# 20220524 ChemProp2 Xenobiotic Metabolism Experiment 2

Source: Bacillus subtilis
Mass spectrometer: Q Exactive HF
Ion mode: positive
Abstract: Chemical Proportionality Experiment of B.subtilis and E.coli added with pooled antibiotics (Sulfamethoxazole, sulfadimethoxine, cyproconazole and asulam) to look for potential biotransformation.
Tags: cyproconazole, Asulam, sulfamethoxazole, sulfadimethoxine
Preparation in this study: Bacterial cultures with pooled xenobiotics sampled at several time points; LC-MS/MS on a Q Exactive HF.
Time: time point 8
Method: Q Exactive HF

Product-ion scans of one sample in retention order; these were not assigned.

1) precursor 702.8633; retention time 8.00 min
Strong | 226.9514; 90.9771; 158.9641
Weak | 362.9256

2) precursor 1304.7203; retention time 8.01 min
Strong | 226.9514
Medium | 216.9227; 158.9641; 420.8848; 352.8968; 90.9772; 488.8739; 430.9138; 362.9245; 303.3374; 556.8564
Weak | 624.8460; 226.9262; 724.0610

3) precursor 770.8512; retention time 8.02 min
Strong | 226.9513; 90.9771; 158.9640
Weak | 362.9261

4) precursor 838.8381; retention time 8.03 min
Strong | 226.9513; 158.9640
Medium | 90.9771; 362.9259
Weak | 430.9137; 294.9388

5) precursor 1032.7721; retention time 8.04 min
Strong | 226.9515; 216.9227
Medium | 158.9641; 90.9771; 352.8971; 420.8854; 80.9484; 362.9261
Weak | 430.9150

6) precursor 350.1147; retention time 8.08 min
Strong | 268.0616
Medium | 309.0880; 227.0350; 228.0190; 229.0147

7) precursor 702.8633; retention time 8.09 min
Strong | 226.9514; 90.9771; 158.9641
Weak | 362.9252

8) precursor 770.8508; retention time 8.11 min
Strong | 226.9514; 90.9771; 158.9642
Medium | 362.9257

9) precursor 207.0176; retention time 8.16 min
Strong | 115.9643; 133.9747
Medium | 184.0015
Weak | 116.9721; 165.1135; 156.9908

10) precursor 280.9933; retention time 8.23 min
Strong | 234.9615; 84.9601; 266.9988
Medium | 216.9507; 82.9453; 73.0472; 91.0575; 165.9799; 61.0022; 151.0129

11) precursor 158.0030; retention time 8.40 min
Strong | 125.0026
Medium | 97.0080; 106.9923
Weak | 78.9976; 113.0601; 148.0185

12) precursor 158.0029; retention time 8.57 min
Strong | 125.0026
Medium | 97.0080; 106.9922
Weak | 78.9976

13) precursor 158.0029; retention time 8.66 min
Strong | 125.0026
Medium | 97.0080; 106.9922
Weak | 78.9975

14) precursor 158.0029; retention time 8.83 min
Strong | 125.0026
Medium | 97.0079; 106.9922
Weak | 78.9976; 148.0183

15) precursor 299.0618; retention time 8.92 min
Strong | 299.0612
Medium | 283.0307
Weak | 266.9976; 281.0518; 224.9036; 285.0280; 175.1799; 122.9568; 143.0637; 211.9212

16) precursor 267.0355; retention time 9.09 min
Strong | 91.0579; 73.0474
Medium | 229.0001; 224.9044; 252.9840; 97.1068; 227.0209; 195.0471; 87.1151

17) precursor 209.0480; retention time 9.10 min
Strong | 209.0479
Medium | 207.0347; 157.1651

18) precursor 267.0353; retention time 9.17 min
Strong | 91.0578; 73.0474
Medium | 229.0013; 252.9835; 227.0221; 267.0328; 224.9099
Weak | 265.0193; 247.0130; 244.9867; 93.0371

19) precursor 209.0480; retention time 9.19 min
Strong | 209.0466
Medium | 125.0824; 207.0334; 70.0781

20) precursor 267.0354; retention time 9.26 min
Strong | 91.0578; 73.0475
Medium | 229.0014; 252.9826; 223.0784; 267.0334; 265.0182
Weak | 227.0229; 225.0428; 259.9201; 247.0138

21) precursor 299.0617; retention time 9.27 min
Strong | 299.0612; 285.0286
Medium | 268.9973; 91.0576; 73.0473
Weak | 283.0276; 263.3141; 176.1699; 224.8983

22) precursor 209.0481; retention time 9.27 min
Strong | 209.0478
Medium | 125.0823; 207.0332; 57.0162

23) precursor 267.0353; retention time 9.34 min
Strong | 91.0579; 73.0473
Medium | 252.9833; 229.0014; 267.0327; 223.0681; 223.0877; 227.0229
Weak | 211.0288; 265.0202; 195.0332

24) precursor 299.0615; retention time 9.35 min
Strong | 285.0275; 299.0613
Medium | 268.9982; 91.0577; 73.0472; 283.0260
Weak | 163.8795; 124.8985; 227.0394; 84.9595

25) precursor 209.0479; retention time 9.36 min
Strong | 209.0475
Medium | 207.0315; 125.0819; 91.0574; 59.0365

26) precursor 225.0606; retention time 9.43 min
Strong | 147.9752; 209.0312

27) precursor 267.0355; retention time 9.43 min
Strong | 91.0579; 73.0474
Medium | 229.0013; 252.9829; 265.0209; 267.0323
Weak | 227.0226; 251.0050; 247.0133; 116.0614

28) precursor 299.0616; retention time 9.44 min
Strong | 285.0281; 299.0619
Medium | 268.9964; 91.0575; 223.0765; 73.0472; 283.0263
Weak | 227.0409; 52.9229; 127.0553

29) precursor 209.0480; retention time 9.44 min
Strong | 209.0473
Medium | 125.0817; 61.9144

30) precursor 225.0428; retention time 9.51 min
Strong | 225.0422
Weak | 134.0220; 105.0767; 217.8642; 174.9240; 63.0769
